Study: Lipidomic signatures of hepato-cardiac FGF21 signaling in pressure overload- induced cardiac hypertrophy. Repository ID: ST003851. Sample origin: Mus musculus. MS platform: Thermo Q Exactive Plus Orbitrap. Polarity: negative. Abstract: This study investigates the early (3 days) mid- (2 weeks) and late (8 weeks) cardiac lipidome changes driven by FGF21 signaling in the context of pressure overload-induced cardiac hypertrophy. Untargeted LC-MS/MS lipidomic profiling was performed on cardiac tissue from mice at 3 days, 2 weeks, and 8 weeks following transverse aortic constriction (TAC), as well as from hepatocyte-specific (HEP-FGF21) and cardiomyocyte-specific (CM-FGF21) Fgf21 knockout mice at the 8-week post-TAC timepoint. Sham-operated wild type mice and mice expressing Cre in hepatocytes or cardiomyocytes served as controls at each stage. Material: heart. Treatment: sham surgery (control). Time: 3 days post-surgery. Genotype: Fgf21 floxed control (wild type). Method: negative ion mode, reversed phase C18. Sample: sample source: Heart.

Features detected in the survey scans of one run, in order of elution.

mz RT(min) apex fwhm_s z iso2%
736.5202 11.16 1.1e5 9 1 -
804.6328 11.16 6.8e4 14 - -
245.0041 11.17 8.2e4 10 - -
907.6282 11.17 7.6e4 29 - -
876.4870 11.18 8.6e4 11 1 -
622.5423 11.19 2.9e5 10 1 -
925.4916 11.19 2.0e5 12 1 -
814.5982 11.20 2.0e5 16 - -
779.5702 11.20 1.6e5 10 - -
301.0119 11.20 9.0e4 194 - -
844.5484 11.20 7.1e4 11 - -
802.5783 11.21 1.0e5 11 1 -
277.8749 11.21 8.6e4 33 - -
220.8868 11.23 2.1e5 6 - -
222.8839 11.23 1.3e5 5 - -
940.4870 11.26 1.8e5 13 - -
815.6017 11.26 1.0e5 22 - -
1090.4145 11.26 9.4e4 13 - -
230.9880 11.26 8.2e4 10 - -
187.1060 11.26 8.0e4 165 - -
212.9973 11.27 8.7e4 12 - -
183.8551 11.28 7.3e4 10 - -
860.5433 11.29 1.2e5 12 1 -
243.9529 11.30 1.2e5 44 - -
303.0075 11.30 8.0e4 52 - -
1089.4164 11.30 7.4e4 10 - -
1009.4728 11.30 6.8e4 9 - -
206.9879 11.31 9.7e4 43 - -
375.0092 11.31 6.7e4 28 - -
1091.4154 11.31 6.5e4 11 - -
892.4818 11.32 2.4e5 12 1 -
849.4584 11.32 7.9e4 15 - -
161.9124 11.33 8.9e4 50 - -
931.4563 11.35 9.5e4 13 - -
917.4856 11.36 7.0e4 12 - -
575.0529 11.36 6.7e4 86 - -
340.9410 11.37 8.0e4 41 - -
240.9903 11.37 6.6e4 171 - -
730.5404 11.38 1.1e5 18 1 -
212.9973 11.38 9.6e4 10 - -
295.0014 11.38 7.1e4 59 - -
818.5718 11.41 1.8e5 14 1 -
866.6293 11.42 1.9e5 17 1 -
736.5718 11.44 1.2e5 9 1 -
230.9880 11.44 8.2e4 7 - -
245.0042 11.45 7.2e4 14 - -
746.5507 11.46 8.4e4 12 - -
243.9135 11.46 6.4e4 45 - -
898.4764 11.49 1.8e5 13 - -
818.5330 11.49 1.4e5 10 1 -
1048.4040 11.49 7.3e4 14 1 -
889.4457 11.52 1.2e5 12 - -
285.0170 11.53 6.6e4 101 - -
593.0437 11.54 7.9e4 21 - -
367.0203 11.54 7.7e4 89 - -
220.8867 11.55 1.7e5 5 - -
222.8838 11.55 1.1e5 15 - -
756.5556 11.55 7.0e4 15 1 -
171.0188 11.55 6.7e4 121 - -
245.0039 11.56 8.2e4 3 - -
954.5618 11.57 8.1e4 12 - -
857.6117 11.57 7.9e4 17 - -
917.6073 11.58 2.1e5 14 - -
908.6308 11.58 1.5e5 15 - -
187.9772 11.58 1.5e5 18 - -
793.6005 11.58 1.0e5 12 - -
190.9928 11.58 6.8e4 200 - -
952.5593 11.59 2.8e5 16 - -
743.6120 11.59 1.2e5 15 - -
573.0374 11.59 6.8e4 27 - -
593.0254 11.59 6.5e4 28 - -
743.5976 11.61 2.1e5 5 - -
871.6168 11.61 1.5e5 13 1 -
230.9882 11.61 7.2e4 9 - -
918.6102 11.62 1.1e5 16 1 -
932.6400 11.62 6.9e4 12 - -
629.0620 11.62 6.6e4 47 - -
951.5602 11.63 1.8e5 15 - -
953.5604 11.63 1.4e5 18 - -
212.9971 11.63 9.0e4 8 - -
820.6194 11.63 7.5e4 14 - -
880.4813 11.64 6.4e4 8 - -
744.6015 11.66 9.2e4 12 - -
788.5612 11.67 2.8e5 16 1 18
779.5702 11.67 2.4e5 13 - -
878.4917 11.67 8.7e4 10 - -
331.0029 11.67 7.1e4 169 - -
844.5486 11.67 6.7e4 16 - -
924.4929 11.68 1.2e5 12 - -
230.9879 11.69 7.8e4 5 - -
183.0064 11.69 6.9e4 237 - -
915.4617 11.69 6.7e4 11 - -
685.0512 11.69 6.4e4 6 - -
230.9877 11.71 6.9e4 6 - -
647.0530 11.71 6.6e4 21 - -
433.0485 11.71 6.4e4 121 - -
435.0078 11.72 7.0e4 109 - -
802.5776 11.75 1.2e5 13 - -
245.0042 11.76 9.1e4 13 - -
804.5792 11.76 6.3e4 18 - -
284.9971 11.81 8.0e4 122 - -
702.5457 11.82 1.9e5 17 1 -
818.6201 11.82 1.5e5 18 - -
371.0151 11.82 9.6e4 157 - -
230.9881 11.82 9.0e4 8 - -
259.9011 11.83 1.3e5 22 - -
301.9559 11.84 1.5e5 20 - -
955.5227 11.84 1.2e5 14 - -
356.9081 11.84 7.5e4 58 - -
358.8484 11.84 7.4e4 17 - -
385.0311 11.84 7.0e4 99 - -
198.8636 11.85 1.9e5 22 - -
809.6024 11.86 1.4e5 12 - -
229.8612 11.86 1.0e5 14 - -
216.8455 11.86 8.1e4 20 - -
212.9971 11.87 8.7e4 3 - -
956.5243 11.87 7.8e4 14 - -
178.9767 11.88 8.0e4 75 - -
322.7982 11.88 6.3e4 13 - -
206.9719 11.89 1.1e5 89 - -
954.5240 11.89 7.9e4 16 - -
298.8658 11.89 6.8e4 56 - -
243.9135 11.89 6.6e4 18 - -
794.5729 11.89 6.5e4 15 1 -
199.8502 11.90 2.4e5 12 - -
287.9039 11.90 1.7e5 17 - -
331.8294 11.90 7.1e4 22 - -
183.8551 11.90 6.7e4 13 - -
219.8323 11.90 6.6e4 12 - -
332.8273 11.91 1.8e5 18 - -
180.9724 11.91 9.6e4 64 - -
212.9973 11.91 9.2e4 8 - -
401.8815 11.91 9.0e4 10 - -
230.9880 11.91 8.7e4 5 - -
256.9064 11.91 7.8e4 22 - -
818.5718 11.93 2.0e5 23 1 -
359.8462 11.94 1.2e5 18 - -
314.8610 11.96 9.8e4 72 - -
245.0042 11.97 9.0e4 12 - -
491.0339 12.00 6.5e4 195 - -
435.0275 12.00 6.3e4 93 - -
383.0155 12.01 9.6e4 49 - -
222.8838 12.04 1.2e5 7 - -
874.4767 12.04 1.2e5 16 - -
319.0026 12.04 1.0e5 8 - -
349.0138 12.04 6.8e4 82 - -
212.9970 12.06 8.4e4 5 - -
794.5330 12.06 7.1e4 13 - -
894.6247 12.06 6.7e4 21 - -
826.4709 12.07 2.2e5 12 1 25
329.0040 12.08 6.9e4 11 - -
245.0040 12.09 8.1e4 3 - -
876.4770 12.10 2.0e5 10 - -
323.0139 12.10 1.9e5 46 - -
772.5867 12.10 1.1e5 9 - -
858.6698 12.10 8.9e4 15 - -
481.0130 12.10 6.9e4 93 - -
756.5558 12.13 1.9e5 14 - -
223.0194 12.13 7.3e4 163 - -
248.9991 12.14 6.9e4 127 - -
255.0261 12.15 7.8e4 60 - -
245.0039 12.15 7.0e4 2 - -
297.1627 12.15 6.7e4 31 - -
643.0408 12.15 7.2e4 153 - -
947.5886 12.17 1.0e5 24 - -
427.0213 12.17 8.6e4 24 - -
230.9881 12.17 8.0e4 10 - -
757.5587 12.18 1.1e5 11 - -
252.9905 12.18 7.1e4 35 - -
409.0309 12.19 6.3e4 11 - -
471.0086 12.20 6.5e4 44 - -
900.5961 12.21 1.5e5 24 - -
822.5804 12.21 9.1e4 25 - -
169.0858 12.21 6.9e4 298 - -
272.9970 12.21 6.4e4 19 - -
982.5398 12.22 2.0e5 24 1 -
173.9251 12.22 1.6e5 71 - -
340.8601 12.22 1.3e5 50 - -
339.0088 12.22 1.2e5 169 - -
209.0036 12.22 1.1e5 101 - -
772.5882 12.22 9.9e4 20 1 -
381.0199 12.22 6.6e4 47 - -
595.0401 12.22 6.5e4 53 - -
849.5985 12.22 6.5e4 23 - -
515.0516 12.22 6.3e4 151 - -
547.0583 12.22 6.3e4 88 - -
543.0466 12.23 7.3e4 145 - -
615.0462 12.23 7.0e4 131 - -
946.5857 12.24 1.6e5 26 - -
256.9855 12.24 7.1e4 17 - -
629.0250 12.24 7.1e4 235 - -
901.5990 12.24 6.3e4 29 - -
980.5395 12.25 1.8e5 24 - -
475.0220 12.27 6.9e4 63 - -
413.0058 12.28 6.7e4 99 - -
359.0142 12.28 6.3e4 69 - -
343.8534 12.29 1.1e5 62 - -
679.5329 12.29 1.1e5 10 - -
205.0086 12.29 1.0e5 149 - -
565.0121 12.29 6.5e4 79 - -
